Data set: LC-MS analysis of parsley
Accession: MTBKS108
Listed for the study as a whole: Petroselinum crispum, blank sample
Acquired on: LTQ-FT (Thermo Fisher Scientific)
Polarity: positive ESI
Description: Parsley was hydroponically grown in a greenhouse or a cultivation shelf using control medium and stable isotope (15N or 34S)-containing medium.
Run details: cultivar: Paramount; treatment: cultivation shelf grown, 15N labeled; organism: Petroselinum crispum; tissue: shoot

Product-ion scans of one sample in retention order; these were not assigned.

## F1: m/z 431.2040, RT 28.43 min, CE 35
167.0585 [999] / 413.3662 [38] / 120.9182 [37] / 415.1431 [23] / 265.0139 [22] / 408.3899 [13] / 422.5090 [11]

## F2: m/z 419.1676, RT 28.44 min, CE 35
239.1465 [999] / 401.0949 [198] / 287.0526 [115] / 148.9740 [83] / 269.1580 [46] / 257.1857 [38] / 383.1400 [28] / 191.1530 [26] / 410.1788 [22] / 251.0244 [20] /
167.1215 [17] / 203.0652 [14] / 118.9876 [13] / 247.2377 [12]

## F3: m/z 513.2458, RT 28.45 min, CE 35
337.1478 [999] / 167.0479 [405] / 495.2618 [129] / 335.1945 [128] / 477.4294 [54] / 427.3083 [27] / 307.2806 [23] / 415.3779 [22] / 395.0914 [22] / 336.0602 [22] /
392.8198 [19] / 468.4369 [19] / 457.4807 [18] / 456.2198 [17] / 353.8832 [15] / 321.0620 [14] / 359.0134 [13] / 350.0738 [10]

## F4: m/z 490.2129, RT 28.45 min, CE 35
472.9890 [999] / 472.3720 [856] / 320.9544 [659] / 338.9291 [608] / 293.2236 [227] / 446.2830 [183] / 481.3712 [155] / 436.8755 [134] / 272.1250 [114] / 296.7333 [93] /
358.0935 [86] / 309.2923 [86] / 375.3751 [79] / 396.3731 [79] / 327.8023 [79] / 232.9405 [72] / 336.0861 [72] / 354.2462 [72] / 291.1680 [59] / 374.0918 [59] /
447.2356 [58] / 444.2455 [44]

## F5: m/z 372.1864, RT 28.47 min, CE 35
295.0977 [999] / 354.9857 [377] / 354.3107 [343] / 164.9933 [263] / 258.8501 [250] / 222.8234 [133] / 327.1995 [103] / 363.1824 [80] / 355.7641 [52] / 192.0328 [27] /
242.9168 [26] / 299.2836 [22] / 160.8083 [19] / 276.7663 [19] / 285.2518 [18] / 326.0530 [16] / 292.1711 [15] / 114.9024 [14] / 289.7671 [12]

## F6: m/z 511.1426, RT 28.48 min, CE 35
335.1568 [999] / 493.2453 [39] / 393.1295 [26]

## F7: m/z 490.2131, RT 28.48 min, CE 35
472.7426 [999] / 339.0028 [331] / 354.1248 [273] / 293.0139 [147] / 384.0436 [133] / 446.2392 [124] / 328.0834 [113] / 471.7755 [88] / 336.1929 [84] / 327.1085 [68] /
393.2352 [60] / 443.8652 [58] / 239.1429 [53] / 275.9491 [47] / 456.2882 [43] / 186.7849 [42] / 294.0187 [28]

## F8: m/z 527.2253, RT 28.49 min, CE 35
351.1586 [999] / 167.0719 [930] / 409.1895 [366] / 509.1384 [124] / 503.1624 [66] / 365.1499 [45] / 518.0236 [45] / 483.2578 [41] / 376.3107 [39] / 415.0525 [35] /
467.4271 [20] / 417.2964 [17] / 504.6838 [16] / 357.3093 [16] / 361.1297 [16] / 393.2440 [15] / 266.9555 [13] / 398.6828 [11] / 248.0766 [11]

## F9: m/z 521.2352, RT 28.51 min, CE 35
167.0049 [999] / 298.9193 [57] / 503.4661 [52] / 477.3159 [39] / 403.0284 [24] / 181.2103 [23] / 475.1449 [22] / 241.0198 [18] / 303.1238 [18] / 391.4037 [16] /
392.9271 [14] / 433.2620 [14] / 321.2271 [14] / 389.2633 [12] / 169.0021 [12]

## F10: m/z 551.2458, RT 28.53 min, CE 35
167.0690 [999] / 253.0559 [102] / 299.1958 [83] / 222.8540 [75] / 419.0704 [59] / 533.4087 [49] / 295.0410 [46] / 515.2337 [37] / 165.9223 [36] / 353.2360 [33] /
532.3385 [28] / 524.2198 [19] / 384.9981 [18] / 366.9991 [16] / 168.9898 [16] / 258.9709 [15] / 489.3610 [15] / 431.2496 [14] / 459.7950 [13] / 389.3973 [13] /
209.1424 [12] / 343.0317 [12] / 505.3892 [12] / 395.3874 [11] / 418.4184 [11] / 293.2206 [11] / 276.8810 [11] / 453.1528 [10]

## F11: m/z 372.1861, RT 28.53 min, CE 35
295.0317 [999] / 354.8975 [608] / 354.0996 [481] / 165.0516 [431] / 326.9058 [218] / 222.9399 [169] / 363.1331 [162] / 259.0655 [151] / 348.3736 [135] / 308.9368 [118] /
192.8389 [99] / 283.1414 [79] / 133.1669 [76] / 326.0582 [47] / 182.9673 [47] / 166.2143 [40] / 203.0763 [37] / 255.2988 [36] / 296.1809 [33] / 356.1857 [33] /
150.0619 [33] / 208.8712 [33] / 238.1374 [31] / 242.2497 [30] / 311.2737 [29] / 280.0680 [29] / 289.2863 [29] / 214.7875 [26]

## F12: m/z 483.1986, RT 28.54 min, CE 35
167.0293 [999] / 465.2359 [498] / 313.1448 [429] / 321.1638 [174] / 447.4098 [116] / 351.1439 [107] / 419.1602 [104] / 367.4275 [62] / 439.2821 [57] / 427.6834 [46] /
309.2301 [43] / 356.7492 [37] / 399.3186 [32] / 362.2673 [29] / 333.2706 [29] / 349.1633 [26] / 385.2997 [23] / 287.3206 [23] / 352.0388 [23]

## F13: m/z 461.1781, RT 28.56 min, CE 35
167.0220 [999] / 443.1530 [282] / 395.3255 [53] / 329.2058 [48] / 275.0928 [44] / 192.9870 [34] / 328.2209 [32] / 271.2062 [26] / 398.1791 [24] / 297.1157 [24] /
208.8752 [24] / 372.2574 [23] / 346.9234 [17] / 397.2670 [15] / 416.2517 [15]

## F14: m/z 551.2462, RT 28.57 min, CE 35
166.9211 [999] / 299.1895 [146] / 253.0119 [126] / 533.2493 [88] / 418.9999 [58] / 295.0284 [48] / 541.7947 [45] / 453.4069 [33] / 384.9847 [26] / 223.0750 [21] /
389.3745 [21] / 542.4422 [20] / 209.0513 [20] / 532.5483 [19] / 298.1707 [17] / 435.4427 [16] / 536.3685 [15] / 406.0662 [14] / 519.1927 [12] / 417.2801 [12] /
337.2170 [12] / 415.9355 [11] / 489.5690 [10] / 403.7227 [10] / 252.0066 [10]

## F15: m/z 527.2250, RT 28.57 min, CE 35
167.0848 [999] / 351.1743 [267] / 467.8706 [87] / 509.4649 [45] / 503.1688 [36] / 458.9807 [35] / 517.9478 [35] / 454.0777 [33] / 376.4611 [32] / 395.3538 [29] /
409.2600 [29] / 411.4241 [27] / 368.8953 [27] / 518.8510 [26] / 511.3555 [24] / 190.9457 [22] / 311.0036 [21] / 449.1661 [21] / 429.2554 [20] / 291.1998 [17] /
173.1560 [15] / 347.1152 [15] / 231.2284 [15] / 490.9003 [13] / 393.2819 [13] / 389.1345 [13] / 407.0958 [12] / 363.0135 [12]

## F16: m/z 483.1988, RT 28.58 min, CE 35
167.0001 [999] / 465.2030 [606] / 313.2381 [502] / 351.2535 [101] / 439.0653 [100] / 477.1377 [72] / 215.1518 [52] / 474.2799 [49] / 321.0977 [49] / 404.0706 [44] /
302.9133 [42] / 353.0662 [41] / 447.0533 [40] / 235.1141 [39] / 393.1435 [32] / 325.3005 [32] / 249.2844 [31] / 455.0034 [31] / 402.0874 [26] / 271.0565 [26] /
335.1817 [24] / 381.9160 [24] / 389.2543 [24]

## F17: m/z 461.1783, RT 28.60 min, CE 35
166.9885 [999] / 443.2526 [80] / 314.2723 [35] / 424.9654 [28] / 213.0920 [28] / 148.9937 [20] / 333.3433 [11] / 397.3825 [11]

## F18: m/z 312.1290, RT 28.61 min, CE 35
276.8961 [999] / 230.9346 [221] / 248.8612 [103] / 259.1333 [52] / 104.9382 [24] / 266.1104 [14] / 127.0405 [12]

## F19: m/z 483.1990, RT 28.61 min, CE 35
167.0341 [999] / 465.1532 [711] / 313.2870 [402] / 439.3404 [223] / 321.2572 [166] / 215.1969 [95] / 411.3082 [72] / 474.2067 [68] / 157.0607 [61] / 409.1594 [55] /
423.3102 [52] / 180.8492 [52] / 472.1721 [48] / 349.3961 [40] / 350.8419 [39] / 375.1547 [39] / 285.1371 [39] / 421.0461 [39] / 364.8236 [36] / 289.1724 [33] /
397.1632 [33] / 263.2811 [33] / 169.9113 [30] / 268.8826 [29] / 417.1105 [20]

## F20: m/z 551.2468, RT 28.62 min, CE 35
167.0053 [999] / 253.0585 [122] / 533.3138 [102] / 299.1077 [71] / 464.9785 [66] / 492.3052 [61] / 367.3792 [51] / 370.8981 [47] / 384.4209 [38] / 431.3344 [34] /
166.0691 [31] / 216.9768 [28] / 318.1511 [26] / 419.0668 [25] / 287.1054 [24] / 385.2822 [24] / 357.2130 [24] / 226.1371 [22] / 278.0902 [20] / 375.1157 [19] /
359.2300 [18] / 388.8137 [17] / 380.2648 [16] / 163.1579 [16] / 297.9495 [16] / 353.1664 [16] / 541.8723 [16] / 295.1224 [16]

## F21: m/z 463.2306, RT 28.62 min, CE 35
167.0527 [999] / 301.1552 [106] / 296.9059 [55] / 445.2469 [49] / 316.1700 [40] / 168.0740 [34] / 425.1615 [31] / 341.2446 [19] / 453.7537 [18] / 385.3198 [17] /
149.1651 [14] / 333.2922 [12] / 246.9410 [11] / 309.1002 [11] / 431.3723 [11] / 169.0953 [11] / 294.2617 [11]

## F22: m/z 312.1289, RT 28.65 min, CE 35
276.9169 [999] / 230.9900 [228] / 248.9107 [100] / 259.1178 [49] / 104.9138 [25] / 126.9059 [18] / 266.0563 [15]

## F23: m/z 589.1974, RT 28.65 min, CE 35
571.0026 [999] / 459.3928 [974] / 441.7927 [832] / 515.7674 [826] / 473.4317 [768] / 542.7462 [666] / 457.3674 [630] / 565.4896 [605] / 495.5266 [518] / 580.2542 [458] /
351.1882 [409] / 437.3450 [404] / 571.7233 [400] / 363.0089 [377] / 281.0173 [290] / 503.1938 [290] / 389.2199 [288] / 407.8447 [263] / 427.1068 [234] / 298.9754 [205]

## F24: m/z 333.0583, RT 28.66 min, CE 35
288.9937 [999] / 315.1863 [833] / 314.2767 [260] / 297.2509 [232] / 171.0777 [218] / 287.2256 [197] / 309.9615 [89] / 324.0900 [81] / 248.1569 [76] / 214.9769 [74] /
295.2787 [53] / 303.3018 [50] / 252.1589 [50] / 272.0844 [47] / 294.0486 [47] / 255.0126 [45] / 203.1010 [39] / 210.7716 [39] / 269.2014 [39] / 318.3499 [37] /
255.9604 [34] / 273.0482 [34] / 246.8050 [28] / 258.1975 [26] / 143.1823 [23] / 106.8974 [23] / 167.1622 [20] / 183.2116 [20]

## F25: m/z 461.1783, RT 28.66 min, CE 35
166.9302 [999] / 168.0399 [511] / 444.1273 [84] / 340.1190 [79] / 415.9117 [58] / 277.9330 [57] / 236.1193 [20] / 316.1680 [19] / 418.8682 [19] / 357.7098 [19] /
452.7746 [16] / 329.3389 [16] / 443.2498 [16] / 417.3727 [14] / 344.7045 [14] / 377.3779 [14] / 425.3738 [13] / 414.1850 [11] / 346.3792 [11]

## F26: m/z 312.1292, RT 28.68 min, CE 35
276.8932 [999] / 230.9421 [223] / 249.0682 [85] / 259.1487 [52] / 104.9480 [25] / 126.9833 [17] / 266.1001 [15] / 248.2549 [13]

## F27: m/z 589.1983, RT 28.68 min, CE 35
571.3544 [999] / 528.6658 [431] / 570.0043 [308] / 459.2112 [227] / 391.1668 [215] / 425.3796 [214] / 503.0421 [204] / 386.1720 [202] / 473.1824 [192] / 456.9551 [192] /
427.2643 [190] / 220.9291 [190] / 351.2831 [190] / 408.3109 [180] / 443.2757 [180] / 295.0885 [166] / 253.2847 [153] / 453.8975 [141] / 291.2049 [140] / 349.1530 [128] /
547.8019 [128] / 542.8236 [120] / 404.8564 [116] / 553.2849 [116] / 440.4552 [116] / 505.0704 [104] / 359.1720 [104] / 322.7285 [79]

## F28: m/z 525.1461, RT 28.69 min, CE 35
507.0986 [999] / 340.9852 [254] / 480.4059 [245] / 510.9059 [245] / 393.2705 [225] / 478.6971 [194] / 310.2008 [192] / 377.3835 [176] / 489.2840 [145] / 300.9189 [130] /
439.2111 [130] / 344.9483 [114]

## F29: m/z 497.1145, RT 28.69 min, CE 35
478.9237 [999] / 319.2755 [996] / 321.2178 [536] / 461.3141 [321] / 247.2231 [202] / 483.0911 [136] / 435.4474 [136] / 366.1582 [112] / 488.5547 [104] / 415.0039 [98] /
261.1718 [97] / 367.1627 [89] / 396.1835 [81] / 231.1902 [81] / 476.4555 [81] / 453.1010 [66]

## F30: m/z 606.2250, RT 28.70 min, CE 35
411.0047 [999] / 443.0835 [988] / 587.3698 [791] / 315.1625 [677] / 312.2183 [533] / 562.7283 [482] / 517.2231 [464] / 564.1661 [432] / 375.3806 [428] / 559.8776 [359] /
519.9797 [290]

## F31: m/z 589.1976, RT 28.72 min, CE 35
571.3546 [999] / 570.2408 [788] / 473.4233 [768] / 577.5517 [755] / 515.7789 [677] / 535.4448 [532] / 457.4952 [506] / 295.0707 [506] / 557.5047 [499] / 459.4131 [498] /
580.8374 [498] / 213.0993 [469] / 257.2912 [443] / 553.0123 [431] / 443.4126 [383] / 404.1908 [334] / 335.3063 [326] / 390.3674 [297] / 472.7983 [297] / 430.3714 [240] /
461.3284 [239]

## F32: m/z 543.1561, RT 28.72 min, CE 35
525.0398 [999] / 413.0592 [563] / 337.0485 [412] / 497.1664 [204] / 506.9432 [189] / 499.3931 [182] / 395.2815 [143] / 461.1824 [110] / 440.2030 [108] / 519.4868 [95] /
478.4858 [94] / 381.7666 [74] / 526.5137 [68] / 457.1915 [65] / 319.0072 [61] / 331.2825 [55] / 380.3862 [55] / 482.4769 [47] / 496.2931 [47] / 533.5462 [47] /
523.1162 [44] / 336.0837 [43] / 505.1965 [39] / 264.8918 [39] / 365.0846 [39] / 495.4370 [35] / 467.5011 [35] / 408.8406 [31]

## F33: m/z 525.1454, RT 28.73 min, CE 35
479.2817 [999] / 481.1974 [755] / 166.9257 [568] / 507.2814 [542] / 320.1230 [380] / 475.4005 [361] / 363.1913 [354] / 390.1707 [350] / 424.9275 [319] / 411.3167 [288] /
508.5642 [287] / 412.7089 [287]

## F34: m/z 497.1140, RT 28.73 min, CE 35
320.2630 [999] / 319.2203 [884] / 321.2418 [666] / 478.8144 [648] / 461.0492 [380] / 479.4158 [264] / 473.4139 [133] / 397.1616 [105] / 417.4508 [105] / 487.2203 [105] /
437.1828 [96] / 487.8589 [89] / 255.1566 [77] / 439.2028 [68] / 393.1991 [59]

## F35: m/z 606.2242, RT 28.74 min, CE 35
430.1832 [999] / 588.1220 [978] / 429.0577 [542] / 309.2051 [419] / 545.8753 [329] / 583.3372 [320] / 408.9130 [296] / 489.4127 [272] / 267.0763 [250] / 472.6801 [202] /
570.3583 [201] / 392.7541 [178] / 411.2192 [157]

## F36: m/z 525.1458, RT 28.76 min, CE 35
507.2600 [999] / 377.3655 [382] / 459.6547 [288] / 249.0275 [229] / 510.4042 [221] / 349.1617 [182] / 378.2056 [165] / 363.0540 [87]

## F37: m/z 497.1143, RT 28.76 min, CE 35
320.2494 [999] / 479.0681 [916] / 319.2140 [571] / 321.1990 [451] / 335.1988 [73] / 451.2109 [65] / 396.0607 [62] / 453.6996 [61] / 347.1471 [57] / 482.1141 [50] /
339.2206 [49] / 445.0447 [45] / 420.9820 [41] / 350.0415 [41] / 176.9564 [37] / 397.2227 [33] / 275.2972 [33] / 461.2147 [29]

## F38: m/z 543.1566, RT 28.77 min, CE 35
524.8068 [999] / 337.1231 [674] / 477.8222 [470] / 534.1839 [469] / 396.2056 [370] / 449.1753 [292] / 403.8432 [277] / 413.0287 [235] / 167.0487 [218] / 525.4555 [196] /
313.1618 [102] / 307.9028 [101] / 506.9034 [101] / 379.2925 [101] / 466.9629 [101] / 410.9720 [95] / 440.1041 [95] / 479.0251 [94] / 457.1000 [86] / 453.2644 [79] /
505.3050 [79] / 355.3831 [73] / 496.8408 [71] / 372.1086 [71] / 429.7530 [63] / 455.0366 [48]

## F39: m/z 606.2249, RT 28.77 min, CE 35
588.0427 [999] / 553.0296 [759] / 587.2744 [669] / 473.7386 [665] / 429.6668 [637] / 588.6729 [627] / 312.0003 [599] / 411.0125 [555] / 443.9419 [420] / 190.8466 [387] /
314.2660 [386] / 525.5002 [386] / 507.0545 [386] / 542.2316 [386] / 343.2453 [352] / 515.9957 [321] / 457.0759 [288] / 375.0681 [260]

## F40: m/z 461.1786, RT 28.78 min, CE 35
166.9616 [999] / 168.0548 [411] / 314.2792 [345] / 315.1401 [72] / 444.3382 [47] / 291.0253 [32] / 212.9599 [30] / 443.4671 [25] / 425.0915 [16] / 219.2511 [16] /
292.1767 [14] / 269.1761 [14] / 259.0544 [11] / 426.2714 [11] / 231.0955 [11] / 417.2635 [10]

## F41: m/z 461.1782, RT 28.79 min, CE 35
166.9696 [999] / 168.0449 [367] / 314.2787 [288] / 438.4859 [89] / 291.2601 [75] / 444.3134 [52] / 315.1100 [27] / 443.2179 [15] / 378.7905 [14] / 417.2783 [14] /
230.9263 [14] / 418.1823 [13]

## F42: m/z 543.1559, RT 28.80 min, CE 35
524.8002 [999] / 413.2411 [759] / 337.1373 [618] / 499.1785 [226] / 312.7232 [224] / 485.1394 [215] / 461.0582 [198] / 478.7863 [197] / 367.2255 [192] / 497.3040 [174] /
506.8286 [155] / 246.9092 [147] / 411.2927 [140] / 366.2341 [123] / 295.2682 [121] / 443.1403 [119] / 363.3019 [113] / 395.7430 [110] / 345.4055 [107] / 283.0569 [102] /
501.5754 [102] / 380.2468 [100] / 457.1815 [99] / 405.2428 [92] / 440.3474 [92] / 459.3195 [86] / 309.2373 [85] / 452.4055 [85]

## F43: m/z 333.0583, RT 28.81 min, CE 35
289.1007 [999] / 315.0326 [478] / 171.0791 [143] / 287.1134 [111] / 297.3307 [92] / 124.9705 [88] / 246.9320 [77] / 305.2443 [54] / 291.6912 [44] / 213.1589 [43] /
324.3616 [43] / 269.2833 [34] / 199.9318 [32] / 205.1016 [32] / 212.2380 [32] / 115.1058 [30] / 259.0351 [26] / 165.2125 [26] / 192.8853 [24] / 182.2073 [22] /
271.1390 [22] / 276.9685 [20] / 99.0171 [20] / 124.0517 [20] / 118.8476 [18] / 169.1210 [18] / 142.9804 [15] / 229.0648 [13]

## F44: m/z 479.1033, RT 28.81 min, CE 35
461.1652 [999] / 231.0997 [960] / 303.2844 [642] / 443.0988 [450] / 398.9881 [216] / 331.1676 [146] / 435.3914 [138] / 334.2144 [122] / 273.2546 [101] / 456.1945 [88] /
460.1635 [85] / 339.2882 [62] / 213.0239 [54] / 424.9850 [53] / 302.0595 [49] / 405.3105 [49] / 419.2056 [49] / 341.1885 [45] / 317.2285 [45] / 330.2831 [40] /
281.0003 [36] / 389.3619 [36] / 380.0836 [28]

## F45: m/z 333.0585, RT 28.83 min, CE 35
289.0611 [999] / 315.2044 [729] / 257.1815 [127] / 287.0935 [120] / 297.1862 [117] / 125.1259 [117] / 291.0770 [77] / 327.3627 [75] / 256.0348 [75] / 171.1765 [74] /
266.2465 [50] / 243.0674 [43] / 246.9853 [38] / 261.1449 [38] / 271.2432 [35] / 251.0810 [33] / 301.1773 [28] / 269.1164 [28] / 273.2547 [26] / 203.0041 [26] /
217.0179 [25] / 177.0423 [25] / 263.2547 [24] / 199.0470 [23] / 204.9991 [23] / 184.2276 [23] / 185.1157 [23] / 189.1268 [23]

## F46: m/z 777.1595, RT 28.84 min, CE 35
647.2266 [999] / 571.1753 [325] / 646.2106 [301] / 701.2827 [165] / 759.2360 [100] / 570.3051 [84] / 559.2486 [48] / 700.2148 [44] / 758.1979 [33] / 543.1552 [26] /
553.1970 [26] / 517.2068 [22] / 683.2808 [21] / 629.3598 [19] / 577.3238 [18] / 413.2125 [14] / 233.0009 [13] / 441.0955 [12] / 637.2462 [11] / 558.1417 [11] /
311.1528 [10]

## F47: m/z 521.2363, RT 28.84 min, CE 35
167.0271 [999] / 503.2358 [65] / 399.3809 [50] / 461.2238 [49] / 227.1563 [44] / 231.2164 [44] / 373.1102 [36] / 485.3490 [36] / 477.3137 [36] / 319.1323 [35] /
369.9258 [34] / 501.3252 [33] / 181.0567 [33] / 341.0417 [33] / 337.1565 [30] / 331.0096 [27] / 267.1199 [24] / 273.0693 [24] / 257.1293 [24] / 299.1361 [18] /
462.7814 [16] / 313.3667 [15]

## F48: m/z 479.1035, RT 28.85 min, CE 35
231.0813 [999] / 461.2199 [666] / 435.4082 [380] / 443.3252 [379] / 303.2675 [271] / 167.1258 [232] / 330.1710 [140] / 468.8986 [135] / 399.1973 [105] / 333.2317 [104] /
317.3033 [101] / 331.1602 [98] / 339.1974 [93] / 273.0813 [82] / 460.1936 [65] / 440.8768 [64] / 157.1848 [59] / 407.3864 [59] / 347.0930 [48] / 373.1049 [48] /
167.9221 [48] / 416.4464 [48] / 154.8603 [36]

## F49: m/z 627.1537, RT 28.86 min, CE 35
539.1258 [999] / 497.4456 [102] / 609.2443 [56] / 465.3192 [46] / 583.3123 [43] / 581.0213 [41] / 608.2451 [39] / 349.0851 [33] / 422.2230 [31] / 333.2548 [31] /
401.4197 [27] / 592.1080 [23] / 334.9725 [22] / 545.2170 [20] / 296.9946 [20] / 615.2187 [17] / 577.6933 [15] / 582.6202 [15] / 536.7043 [15] / 460.9926 [14] /
439.1900 [13] / 606.7849 [13] / 429.9449 [12] / 233.0015 [12] / 428.5135 [12] / 346.9056 [10]

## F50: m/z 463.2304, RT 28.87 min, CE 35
166.9478 [999] / 168.0379 [159] / 169.0247 [50] / 296.9271 [33] / 134.9338 [27] / 445.1098 [12]

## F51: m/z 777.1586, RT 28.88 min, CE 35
647.2906 [999] / 571.1495 [370] / 646.3889 [357] / 701.2872 [174] / 759.3199 [79] / 570.1735 [76] / 559.3275 [46] / 700.1762 [44] / 758.3362 [34] / 629.2934 [26] /
553.2853 [25] / 517.2021 [23] / 683.1679 [22] / 543.2205 [19] / 311.2187 [14] / 558.1230 [11] / 233.0400 [11] / 413.1993 [10]
